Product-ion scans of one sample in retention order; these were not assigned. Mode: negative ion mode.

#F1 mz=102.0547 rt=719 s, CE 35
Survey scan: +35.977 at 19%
	102.0548[100]
	73.0282[50]
	75.9934[15]
	97.8865[8]
	63.9450[7]
	87.0408[7]

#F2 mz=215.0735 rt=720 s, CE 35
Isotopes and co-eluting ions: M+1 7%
	215.0735[100]
	66.9648[22]
	149.1155[14]
	148.9609[13]
	65.9570[11]
	147.0998[8]
	143.9997[5]
	144.0079[4]
	174.9403[4]
	93.0526[4]
	132.9834[3]
	142.9964[3]
	74.9925[2]
	192.9509[2]

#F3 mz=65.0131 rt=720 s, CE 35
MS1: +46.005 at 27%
	65.0133[100]
	64.0056[3]
	64.9690[1]

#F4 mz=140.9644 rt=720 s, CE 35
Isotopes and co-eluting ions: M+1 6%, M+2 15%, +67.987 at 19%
	74.9926[100]
	63.9612[5]

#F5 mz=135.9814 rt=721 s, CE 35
	135.9815[100]
	118.0400[18]
	96.0317[11]
	67.0290[8]
	106.0398[7]
	76.9902[7]
	109.0394[6]
	95.0241[6]
	93.1251[6]
	86.8754[5]

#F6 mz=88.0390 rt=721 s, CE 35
	88.0392[100]
	63.9701[7]

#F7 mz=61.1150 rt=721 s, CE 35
	60.9918[100]

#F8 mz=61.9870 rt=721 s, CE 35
	61.9871[100]
	61.9951[18]

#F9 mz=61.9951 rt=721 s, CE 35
	61.9871[100]
	61.9951[18]

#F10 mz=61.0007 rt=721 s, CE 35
	60.9919[100]

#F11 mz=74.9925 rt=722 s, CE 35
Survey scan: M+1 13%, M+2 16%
	74.9926[100]

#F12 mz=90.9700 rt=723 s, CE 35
	90.9701[100]
	74.9895[9]
	50.0024[3]
	59.9661[2]
	64.0181[1]
	73.1037[1]
	79.9939[1]
	83.9804[1]
	79.9694[1]

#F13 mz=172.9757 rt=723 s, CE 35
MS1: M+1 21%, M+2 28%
	132.9832[100]
	172.9760[97]
	154.9464[58]
	74.9926[54]
	90.9701[14]
	129.0544[7]
	132.0557[6]

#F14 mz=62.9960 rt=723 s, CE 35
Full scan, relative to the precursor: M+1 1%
	62.9961[100]
	60.9919[1]

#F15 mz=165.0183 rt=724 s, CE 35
	121.0283[100]
	90.9701[26]
	165.0189[18]
	149.0086[14]
	82.0398[11]
	79.9560[5]

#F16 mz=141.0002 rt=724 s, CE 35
	74.9926[100]
	63.9613[6]
	141.0004[4]

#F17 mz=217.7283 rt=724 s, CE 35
	181.0798[100]
	61.9871[97]
	93.9126[96]
	76.0551[96]
	81.0774[89]
	126.1379[81]
	105.9090[80]
	174.2121[79]

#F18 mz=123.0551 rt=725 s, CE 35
	123.0552[100]
	81.0446[98]
	82.0286[40]
	58.0286[22]
	72.9492[11]
	69.8790[10]
	64.0180[10]
	100.8514[9]
	73.0186[8]
	65.0133[8]

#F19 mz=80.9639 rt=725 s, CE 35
	80.9640[100]
	65.0133[17]
	64.0180[4]

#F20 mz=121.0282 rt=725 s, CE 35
	121.0283[100]
	93.0332[47]
	65.9973[30]
	94.9918[19]
	65.0134[15]
	94.0397[10]
	118.9780[10]
	50.8984[9]

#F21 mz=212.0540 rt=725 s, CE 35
	64.9690[100]
	148.1122[60]
	63.9612[44]
	141.0005[39]
	146.0965[36]
	92.0493[28]
	136.0427[21]
	156.0115[18]

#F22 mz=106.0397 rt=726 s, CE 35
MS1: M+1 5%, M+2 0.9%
	106.0398[100]
	65.0133[15]
	64.0180[11]
	59.9953[2]

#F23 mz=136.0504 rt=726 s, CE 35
	136.0508[100]
	67.0290[42]
	109.0396[40]
	118.0397[39]
	96.0316[36]
	133.9842[34]
	106.0399[30]
	78.9577[27]
	126.9770[24]
	127.0319[23]
	69.9318[23]
	107.9713[22]
	60.9646[22]
	80.9445[21]

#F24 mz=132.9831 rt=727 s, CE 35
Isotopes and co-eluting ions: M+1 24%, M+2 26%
	132.9832[100]
	74.9925[8]
	93.0001[3]
	65.0133[1]
	106.0399[1]
	91.0288[1]

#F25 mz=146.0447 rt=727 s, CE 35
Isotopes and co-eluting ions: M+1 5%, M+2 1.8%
	102.0548[100]
	128.0342[48]
	146.0449[31]

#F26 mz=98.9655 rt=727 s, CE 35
	82.9528[100]
	60.9918[64]
	59.0917[55]
	53.9410[50]
	64.0223[50]
	76.0301[48]

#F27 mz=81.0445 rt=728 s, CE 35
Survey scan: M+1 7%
	81.0445[100]
	65.0133[15]
	64.0180[6]

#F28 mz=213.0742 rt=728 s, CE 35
	213.0779[100]
	64.9690[21]
	149.1155[12]
	63.9612[10]
	147.0998[7]
	142.0041[4]
	141.0005[4]
	93.0527[4]
	92.0493[3]
	136.0427[3]
	157.0151[2]
	137.0463[2]
	156.0116[2]
	148.1122[1]

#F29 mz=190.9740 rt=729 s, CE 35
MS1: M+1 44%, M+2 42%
	190.9743[100]
	164.9387[5]
	90.9701[2]
	132.9834[2]
	150.9585[1]
	173.0312[1]
	74.9926[1]
	108.0555[1]

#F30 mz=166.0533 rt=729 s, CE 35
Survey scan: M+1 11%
	166.0535[100]
	79.9561[52]
	124.0063[18]
	80.9639[4]
	122.0319[3]

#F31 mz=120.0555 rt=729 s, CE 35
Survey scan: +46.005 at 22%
	120.0555[100]
	61.9871[7]
	79.0288[4]
	65.0133[4]
	84.9934[3]

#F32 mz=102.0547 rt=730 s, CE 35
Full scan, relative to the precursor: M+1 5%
	102.0548[100]
	73.0282[7]
	79.9328[2]
	74.9925[2]
	79.9700[1]
	90.1275[1]
	83.9530[1]
	61.9030[1]
	70.1031[1]
	54.9719[1]

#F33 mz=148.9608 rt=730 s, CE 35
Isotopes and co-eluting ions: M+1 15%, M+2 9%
	148.9609[100]
	74.9925[57]
	105.0648[3]

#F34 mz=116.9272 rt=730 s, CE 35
	116.9273[100]
	99.9246[22]
	73.0282[13]
	90.0085[6]
	59.0126[2]
	99.0076[2]
	101.0900[1]

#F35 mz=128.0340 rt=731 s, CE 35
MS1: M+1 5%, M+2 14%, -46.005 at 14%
	128.0342[100]
	79.9560[3]
	82.0286[2]
	75.9615[2]
	112.9292[1]
	50.9126[1]
	52.0269[1]

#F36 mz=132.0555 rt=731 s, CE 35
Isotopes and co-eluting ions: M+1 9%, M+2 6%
	91.0289[100]
	132.0556[85]
	67.0289[64]
	74.9925[30]
	105.0446[29]
	81.0445[24]
	65.0133[15]
	64.0180[8]
	93.0000[6]
	77.0130[5]
	74.9903[4]

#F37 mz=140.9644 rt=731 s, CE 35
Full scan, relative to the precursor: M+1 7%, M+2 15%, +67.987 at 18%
	74.9926[100]
	63.9612[7]

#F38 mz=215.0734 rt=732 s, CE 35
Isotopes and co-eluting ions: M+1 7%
	215.0736[100]
	66.9648[21]
	149.1155[14]
	65.9570[11]
	148.9609[10]
	147.0999[9]
	144.0079[5]
	143.9998[5]
	78.9578[5]
	93.0526[4]
	142.9963[3]
	138.0387[3]
	174.9402[3]
	140.0107[3]

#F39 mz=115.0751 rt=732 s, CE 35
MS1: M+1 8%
	115.0753[100]
	74.9926[38]
	71.0490[21]
	71.0126[17]
	73.0395[12]
	59.0126[8]
	63.9137[5]
	70.0936[5]
	70.0097[5]

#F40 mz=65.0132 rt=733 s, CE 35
	65.0133[100]
	64.0054[3]
	64.9691[2]
	64.9883[1]

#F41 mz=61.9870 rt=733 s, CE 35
	61.9871[100]
	61.9951[19]

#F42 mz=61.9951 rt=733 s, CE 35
	61.9871[100]
	61.9951[19]

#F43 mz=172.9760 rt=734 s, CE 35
	132.9832[100]
	172.9760[90]
	154.9464[70]
	74.9925[48]
	90.9701[16]
	132.0557[10]
	128.0343[5]
	146.0351[4]
	91.0289[4]

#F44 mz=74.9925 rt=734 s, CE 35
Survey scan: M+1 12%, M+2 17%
	74.9926[100]

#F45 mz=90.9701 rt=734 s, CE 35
	90.9701[100]
	74.9895[9]
	50.0024[3]
	75.9610[1]
	63.9927[1]
	59.9661[1]
	85.0528[1]

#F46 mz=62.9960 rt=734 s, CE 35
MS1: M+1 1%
	62.9961[100]
	60.9919[1]

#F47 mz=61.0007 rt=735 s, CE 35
	60.9919[100]

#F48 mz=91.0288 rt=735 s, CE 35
	91.0289[100]
	74.9896[99]
	50.0025[29]
	59.9660[11]
	83.0868[6]
	66.0485[6]

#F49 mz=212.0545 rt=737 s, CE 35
	64.9690[100]
	148.1122[57]
	63.9612[48]
	141.0005[41]
	146.0965[39]
	92.0493[29]
	156.0116[22]
	136.0427[21]

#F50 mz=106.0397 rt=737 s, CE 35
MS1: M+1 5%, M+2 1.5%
	106.0399[100]
	65.0133[14]
	64.0181[11]
	59.9953[2]
	79.0288[1]

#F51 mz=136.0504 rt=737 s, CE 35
	136.0505[100]
	118.0399[40]
	96.0317[30]
	109.0396[28]
	106.0398[27]
	75.9931[25]
	102.0191[23]
	63.9612[23]
	95.0239[23]
	94.0399[21]
	93.0333[17]
	52.9275[16]
	64.9691[15]

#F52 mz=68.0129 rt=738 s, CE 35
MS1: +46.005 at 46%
	68.0129[100]
	50.0024[37]
	65.9973[3]

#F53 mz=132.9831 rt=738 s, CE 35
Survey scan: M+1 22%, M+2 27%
	132.9833[100]
	74.9925[8]
	93.0001[3]
	106.0398[1]
	65.0133[1]
	91.0290[1]

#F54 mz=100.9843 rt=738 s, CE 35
	74.9926[100]
	56.9945[26]
	58.0286[16]
	62.0247[7]
	63.9830[7]

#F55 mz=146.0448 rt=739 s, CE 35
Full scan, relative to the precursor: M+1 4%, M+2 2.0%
	102.0548[100]
	128.0342[51]
	146.0449[31]

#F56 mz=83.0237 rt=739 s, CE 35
	83.0238[100]
	66.9580[1]
	56.0005[1]
	65.0132[1]
	68.0004[1]
	55.9537[1]
	60.9898[1]

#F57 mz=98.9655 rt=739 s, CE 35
	82.9527[100]
	57.0445[83]
	62.9941[72]

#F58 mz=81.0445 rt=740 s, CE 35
	81.0445[100]
	65.0132[16]
	78.9579[6]
	64.0180[5]

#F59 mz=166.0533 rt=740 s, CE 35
	166.0535[100]
	79.9561[49]
	80.9639[4]
	124.0062[4]

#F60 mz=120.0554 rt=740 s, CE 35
	120.0555[100]
	61.9871[6]
	65.0134[3]
	113.0775[2]
	79.0290[2]
	76.0136[2]
	82.9845[2]
	81.8859[2]

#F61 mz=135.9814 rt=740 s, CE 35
	135.9815[100]
	118.0397[13]
	63.9611[12]
	96.0316[12]
	67.0290[11]
	109.0391[10]
	65.0133[9]
	106.0398[9]
	63.9143[7]
	51.9415[6]

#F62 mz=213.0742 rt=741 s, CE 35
	213.0779[100]
	64.9690[21]
	149.1155[11]
	63.9612[10]
	147.0998[7]
	142.0041[5]
	93.0527[4]
	141.0005[3]
	92.0493[3]
	136.0427[2]
	137.0462[2]
	157.0153[2]
	156.0114[2]
	148.1123[2]

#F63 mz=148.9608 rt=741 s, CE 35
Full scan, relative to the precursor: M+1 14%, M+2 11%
	148.9609[100]
	74.9926[55]
	105.0648[3]

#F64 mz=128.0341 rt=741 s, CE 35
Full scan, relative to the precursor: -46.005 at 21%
	128.0342[100]
	79.9560[5]
	82.0284[2]
	73.0527[2]
	103.9345[2]
	96.1038[2]
	101.0303[2]
	53.0461[2]
	57.0541[2]

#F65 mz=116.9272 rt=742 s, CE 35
	116.9274[100]
	99.9245[19]
	73.0282[17]
	90.0086[8]
	59.0126[1]
	99.0073[1]
	57.0334[1]
	72.8968[1]
	63.0071[1]
	66.9329[1]

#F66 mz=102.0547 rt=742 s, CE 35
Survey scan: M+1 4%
	102.0548[100]
	73.0282[11]
	75.9401[3]
	75.9933[2]

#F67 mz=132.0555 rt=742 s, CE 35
	91.0289[100]
	132.0556[87]
	67.0289[62]
	105.0446[34]
	74.9925[25]
	81.0447[19]
	65.0132[14]
	93.0000[9]
	64.0180[7]
	88.0390[4]

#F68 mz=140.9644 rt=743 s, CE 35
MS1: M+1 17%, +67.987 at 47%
	74.9926[100]
	63.9612[7]

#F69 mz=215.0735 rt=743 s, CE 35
	215.0735[100]
	66.9648[21]
	149.1155[14]
	148.9609[12]
	65.9570[11]
	147.0999[8]
	143.9997[6]
	144.0081[5]
	93.0527[4]
	174.9403[3]
	142.9962[3]
	92.0494[3]
	138.0384[3]
	132.9834[2]

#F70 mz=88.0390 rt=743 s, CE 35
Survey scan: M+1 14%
	88.0392[100]
	76.1236[11]
	75.7952[11]
	50.5631[10]
	56.3965[9]

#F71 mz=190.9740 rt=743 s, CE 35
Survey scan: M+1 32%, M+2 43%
	190.9741[100]
	164.9385[5]
	132.9832[3]
	90.9701[2]
	150.9585[2]
	173.0314[1]
	74.9926[1]
	134.9810[1]

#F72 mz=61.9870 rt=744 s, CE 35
	61.9871[100]
	61.9951[19]

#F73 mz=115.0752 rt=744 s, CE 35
	115.0753[100]
	74.9925[40]
	73.0396[20]
	71.0490[20]
	71.0126[18]
	89.0135[8]
	97.0392[7]
	66.0748[5]
	88.0784[5]
	112.0586[5]
	50.9145[4]

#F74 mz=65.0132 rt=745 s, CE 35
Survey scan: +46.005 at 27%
	65.0133[100]
	64.0056[2]
	64.9690[2]
	63.9613[1]

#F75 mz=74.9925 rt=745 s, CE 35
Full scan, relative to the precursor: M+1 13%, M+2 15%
	74.9926[100]
	59.9661[1]

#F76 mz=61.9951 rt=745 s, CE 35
	61.9871[100]
	61.9951[19]

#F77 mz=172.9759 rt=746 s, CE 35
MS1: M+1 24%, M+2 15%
	132.9833[100]
	172.9761[89]
	74.9926[48]
	154.9465[43]
	90.9701[17]
	132.0559[8]
	146.0349[5]

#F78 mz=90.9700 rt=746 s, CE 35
	90.9701[100]
	74.9895[10]
	50.0024[2]
	59.9661[1]
	62.0326[1]
	85.0633[1]

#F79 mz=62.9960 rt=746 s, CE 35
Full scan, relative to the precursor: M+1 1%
	62.9961[100]
	60.9919[1]

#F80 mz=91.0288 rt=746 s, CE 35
	91.0289[100]
	74.9895[60]
	50.0024[24]
	59.9660[9]
	76.9142[4]
	67.0723[4]

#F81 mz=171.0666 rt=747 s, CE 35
	171.0667[100]
	78.9578[82]
	144.0556[43]
	65.0132[34]
	105.0446[21]
	130.0399[19]
	148.9609[17]
	127.0754[14]
	89.0133[13]
	96.9590[8]
	106.0401[8]
	129.0450[6]
	129.9987[5]
	63.9043[5]

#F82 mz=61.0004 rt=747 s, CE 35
	60.9919[100]

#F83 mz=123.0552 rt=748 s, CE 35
	123.0553[100]
	81.0446[96]
	78.9578[44]
	82.0286[38]
	58.0286[26]
	65.0133[10]
	63.9997[8]
	101.0707[6]

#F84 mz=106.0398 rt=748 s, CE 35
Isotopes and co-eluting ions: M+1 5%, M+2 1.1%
	106.0398[100]
	65.0133[14]
	64.0180[10]
	59.9953[1]
	79.0289[1]

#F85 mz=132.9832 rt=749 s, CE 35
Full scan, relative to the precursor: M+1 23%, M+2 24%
	132.9832[100]
	74.9925[7]
	93.0000[3]
	65.0132[1]
	106.0397[1]
	74.9896[1]
	91.0288[1]
	92.0321[1]

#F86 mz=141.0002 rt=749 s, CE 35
	74.9926[100]
	63.9612[7]
	141.0005[5]

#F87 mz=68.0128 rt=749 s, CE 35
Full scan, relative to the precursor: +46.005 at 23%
	68.0129[100]
	50.0024[33]
	65.9973[2]

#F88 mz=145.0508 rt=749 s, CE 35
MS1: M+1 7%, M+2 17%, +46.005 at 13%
	102.0548[100]
	118.0399[97]
	128.0342[44]
	145.0510[42]
	100.9247[10]
	101.0595[10]
	77.0135[8]
	65.0429[8]
	83.0490[7]
	79.9664[6]
	97.9235[6]
	60.0146[5]

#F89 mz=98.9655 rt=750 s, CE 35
	82.9528[100]

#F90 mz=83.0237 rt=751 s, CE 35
	83.0238[100]
	66.9580[1]
	65.0133[1]
	68.0004[1]
	56.0005[1]

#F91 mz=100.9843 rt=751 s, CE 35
	74.9925[100]
	58.0285[31]
	56.9945[28]
	79.8833[12]
	61.0790[10]

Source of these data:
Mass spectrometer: Q Exactive
Preparation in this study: Particulate cells on PVDF filters extracted by mechanical and chemical disruption; ZIC-pHILIC column, polarity switching, Q Exactive HF-X Orbitrap, DDA, 60,000 resolution, m/z 60-900.
Sample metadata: material: marine particulate matter on filter; dose: 90 nM; latitude and longitude as deposited: 48.15 N, 123.01 W; method: HILIC negative mode DDA; time: 0 hours; setting: Puget Sound seawater, 8 m depth, summer; treatment: 13C7,15N-labelled homarine
Data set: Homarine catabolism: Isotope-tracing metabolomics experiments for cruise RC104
